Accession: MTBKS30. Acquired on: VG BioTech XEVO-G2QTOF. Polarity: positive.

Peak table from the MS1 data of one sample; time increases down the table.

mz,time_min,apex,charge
499.193,5.51,3.9e2,-
667.182,5.51,2.4e2,-
568.198,5.51,2.2e2,-
736.147,5.51,2.0e2,-
153.125,5.51,1.6e2,-
809.110,5.51,1.4e2,-
570.237,5.51,1.3e2,-
586.232,5.55,3.1e2,-
211.169,5.55,2.5e2,-
467.233,5.55,1.2e2,-
1169.375,5.56,4.1e2,1
630.278,5.56,1.8e2,-
729.199,5.56,1.5e2,-
761.119,5.58,2.0e2,-
491.173,5.58,1.2e2,-
621.197,5.59,2.6e2,-
225.150,5.59,2.1e2,-
499.180,5.59,2.0e2,-
763.109,5.59,1.8e2,-
133.100,5.59,1.5e2,-
642.189,5.59,1.4e2,-
183.135,5.60,1.6e2,-
465.191,5.61,2.3e2,-
465.198,5.62,2.8e2,-
169.979,5.62,1.5e2,-
139.108,5.62,1.4e2,-
188.960,5.62,1.2e2,-
169.085,5.63,3.3e2,-
511.193,5.63,2.8e2,-
609.169,5.63,1.8e2,-
674.236,5.63,2.4e2,-
184.986,5.63,1.8e2,-
626.170,5.64,3.5e2,-
130.007,5.64,3.4e2,-
110.021,5.64,2.8e2,-
153.124,5.64,1.6e2,-
155.106,5.64,1.3e2,-
102.012,5.64,1.9e2,-
130.966,5.67,2.4e2,-
139.112,5.67,2.2e2,-
